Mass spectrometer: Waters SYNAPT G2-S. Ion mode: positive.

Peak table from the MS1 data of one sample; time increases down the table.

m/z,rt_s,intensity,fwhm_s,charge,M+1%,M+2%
120.082,759,2.6e2,36,-,-,-
220.107,759,2.5e2,25,-,-,-
179.129,759,2.3e2,33,-,-,-
136.049,759,2.2e2,28,-,-,-
176.082,759,2.0e2,21,-,-,-
230.248,764,1.0e3,233,-,-,-
110.072,764,8.7e2,205,-,-,-
152.119,764,7.4e2,189,-,-,-
258.279,764,6.9e2,196,-,-,-
377.121,764,6.2e2,140,-,-,-
304.298,764,4.2e2,56,-,-,-
435.165,764,3.9e2,31,-,-,-
178.160,764,2.6e2,56,-,-,-
621.272,764,2.4e2,28,-,-,-
273.094,767,1.8e3,245,-,-,-
188.119,767,4.3e2,72,-,-,-
520.820,767,4.2e2,44,-,-,-
421.146,767,4.1e2,44,-,-,-
241.177,767,3.5e2,112,-,-,-
429.317,767,2.7e2,28,-,-,-
323.159,767,2.4e2,40,-,-,-
205.145,767,2.0e2,31,-,-,-
123.092,771,1.4e3,237,-,-,-
111.092,771,8.7e2,221,-,-,-
227.126,771,5.3e2,36,-,-,-
147.092,771,5.0e2,44,-,-,-
385.294,771,4.6e2,96,-,-,-
817.666,771,4.2e2,60,-,-,-
430.390,771,4.1e2,41,-,-,-
114.092,771,3.7e2,36,-,-,-
350.265,771,2.7e2,25,-,-,-
201.074,776,1.3e3,245,-,-,-
245.137,776,5.2e2,60,-,-,-
133.076,776,4.1e2,53,-,-,-
327.250,776,3.0e2,56,-,-,-
134.097,776,2.9e2,109,-,-,-
633.105,776,2.4e2,20,-,-,-
356.192,776,2.4e2,76,-,-,-
360.243,779,1.1e3,84,-,-,-
421.231,779,4.0e2,112,-,-,-
171.064,779,3.2e2,45,-,-,-
161.108,779,2.8e2,20,-,-,-
143.960,779,2.2e2,61,-,-,-
271.151,784,9.0e2,40,-,-,-
144.081,784,7.9e2,100,-,-,-
274.169,784,5.4e2,45,-,-,-
449.199,784,4.5e2,140,-,-,-
333.152,784,4.5e2,253,-,-,-
368.427,784,2.7e2,21,-,-,-
257.136,787,1.6e3,245,-,-,-
375.214,787,1.4e3,240,-,-,-
707.131,787,1.3e3,17,-,-,-
139.915,787,6.7e2,35,-,-,-
395.888,787,5.6e2,43,-,-,-
107.061,787,5.1e2,56,-,-,-
399.179,787,4.9e2,25,-,-,-
218.920,787,4.6e2,35,-,-,-
229.105,787,3.9e2,25,-,-,-
189.052,787,3.7e2,63,-,-,-
259.151,787,3.7e2,71,-,-,-
395.238,787,2.7e2,32,-,-,-
663.451,792,1.7e3,15,-,-,-
213.111,792,1.6e3,53,1,20,-
368.870,792,1.6e3,28,-,-,-
352.897,792,1.5e3,15,-,-,-
483.177,792,1.4e3,20,-,-,-
112.896,792,1.1e3,20,-,-,-
384.845,792,1.1e3,15,-,-,-
405.172,792,9.9e2,28,-,-,-
370.869,792,9.8e2,15,-,-,-
808.744,792,9.0e2,15,-,-,-
138.104,792,8.8e2,15,-,-,-
250.868,792,7.8e2,15,-,-,-
415.149,792,7.4e2,12,-,-,-
275.890,792,7.3e2,25,-,-,-
178.123,792,6.7e2,84,-,-,-
150.128,792,5.1e2,60,-,-,-
740.755,792,4.5e2,45,-,-,-
353.209,792,4.5e2,20,-,-,-
136.088,792,4.5e2,116,-,-,-
151.087,792,4.3e2,144,-,-,-
386.841,792,4.2e2,32,-,-,-
495.822,792,2.9e2,15,-,-,-
577.243,792,2.5e2,20,-,-,-
146.981,796,1.8e3,24,-,-,-
436.859,796,1.6e3,15,-,-,-
190.912,796,1.5e3,12,-,-,-
682.795,796,1.4e3,12,-,-,-
478.835,796,1.4e3,12,-,-,-
216.922,796,1.3e3,28,-,-,-
148.088,796,1.3e3,89,-,-,-
546.820,796,1.3e3,12,-,-,-
792.767,796,1.2e3,12,-,-,-
371.163,796,1.1e3,20,-,-,-
452.833,796,1.0e3,15,-,-,-
290.074,796,1.0e3,56,-,-,-
234.894,796,9.7e2,20,-,-,-
231.123,796,9.6e2,32,-,-,-
479.851,796,9.3e2,15,-,-,-
100.113,796,8.8e2,12,-,-,-
656.793,796,8.5e2,15,-,-,-
760.821,796,8.5e2,15,-,-,-
124.923,796,8.1e2,12,-,-,-
189.114,796,7.3e2,43,-,-,-
698.774,796,6.8e2,15,-,-,-
130.066,796,6.3e2,208,-,-,-
327.902,796,5.9e2,12,-,-,-
488.873,796,5.2e2,20,-,-,-
831.681,796,4.9e2,20,-,-,-
354.894,796,4.8e2,28,-,-,-
150.977,796,4.6e2,228,-,-,-
292.071,796,4.4e2,40,-,-,-
547.836,796,3.3e2,28,-,-,-
533.218,796,3.3e2,35,-,-,-
445.168,796,3.0e2,48,-,-,-
271.166,799,1.3e3,12,-,-,-
206.886,804,4.3e2,20,-,-,-
130.959,807,1.6e3,16,-,-,-
133.064,807,1.3e3,25,-,-,-
132.956,807,7.8e2,20,-,-,-
248.899,807,4.2e2,36,-,-,-
213.889,812,1.8e3,13,-,-,-
197.917,812,1.5e3,13,-,-,-
115.979,812,6.0e2,39,-,-,-
125.956,812,2.6e2,20,-,-,-
230.868,812,2.5e2,32,-,-,-
101.986,812,2.2e2,28,-,-,-
244.917,816,4.3e2,32,-,-,-
123.955,816,3.8e2,20,-,-,-
202.895,816,3.5e2,36,-,-,-
270.885,816,2.5e2,44,-,-,-
111.969,820,1.3e3,32,-,-,-
185.892,820,8.0e2,20,-,-,-
192.922,820,6.2e2,39,-,-,-
155.963,820,3.8e2,20,-,-,-
290.859,820,3.6e2,55,-,-,-
171.100,820,2.1e2,44,-,-,-
279.864,824,1.4e3,32,1,20,-
149.954,824,7.6e2,24,-,-,-
217.860,824,6.9e2,24,-,-,-
139.965,824,5.5e2,31,-,-,-
196.411,824,5.2e2,23,-,-,-
195.089,824,4.5e2,23,-,-,-
173.870,824,4.1e2,24,-,-,-
412.762,824,3.8e2,28,-,-,-
234.943,824,2.6e2,36,-,-,-
196.913,827,1.6e3,47,-,-,-
201.887,827,1.5e3,39,-,-,-
275.888,827,1.3e3,36,-,-,-
135.993,827,1.3e3,28,-,-,-
247.893,827,1.3e3,39,-,-,-
124.957,827,1.1e3,68,-,-,-
218.868,827,1.1e3,28,-,-,-
145.930,827,9.1e2,63,-,-,-
392.815,827,7.5e2,36,-,-,-
322.890,827,6.7e2,28,-,-,-
188.938,827,6.0e2,32,-,-,-
177.902,827,5.8e2,34,-,-,-
136.464,827,5.3e2,28,-,-,-
325.869,827,5.3e2,34,-,-,-
186.956,827,3.9e2,47,-,-,-
104.959,827,3.6e2,15,-,-,-
162.938,827,3.3e2,15,-,-,-
310.934,827,3.0e2,23,-,-,-
157.898,827,2.9e2,39,-,-,-
235.872,827,2.8e2,20,-,-,-
201.866,827,2.7e2,39,-,-,-
171.420,827,2.6e2,24,-,-,-
192.938,827,2.5e2,32,-,-,-
309.857,827,2.1e2,20,-,-,-
129.955,827,1.6e2,16,-,-,-
402.811,827,1.6e2,47,-,-,-
190.873,827,1.5e2,20,-,-,-
172.978,832,1.9e3,36,-,-,-
131.951,832,1.8e3,39,-,-,-
101.940,832,1.3e3,36,-,-,-
246.863,832,1.1e3,28,-,-,-
197.911,832,9.9e2,43,-,-,-
411.756,832,8.0e2,36,-,-,-
276.884,832,7.8e2,55,-,-,-
219.898,832,6.6e2,31,-,-,-
160.965,832,5.8e2,41,-,-,-
191.932,832,5.1e2,43,-,-,-
251.907,832,4.9e2,28,-,-,-
453.786,832,4.0e2,28,-,-,-
156.966,832,3.6e2,23,-,-,-
408.854,832,3.3e2,24,-,-,-
110.962,832,3.1e2,47,-,-,-
165.923,832,2.9e2,34,-,-,-
187.405,832,2.9e2,34,-,-,-
233.878,832,2.8e2,39,-,-,-
260.864,832,2.7e2,31,-,-,-
206.948,832,2.5e2,39,-,-,-
149.962,832,2.3e2,31,-,-,-
116.927,832,2.3e2,34,-,-,-
226.394,832,2.3e2,34,-,-,-
425.781,832,2.1e2,52,-,-,-
128.952,832,2.0e2,47,-,-,-
307.860,835,1.4e3,47,-,-,-
234.863,835,8.7e2,43,-,-,-
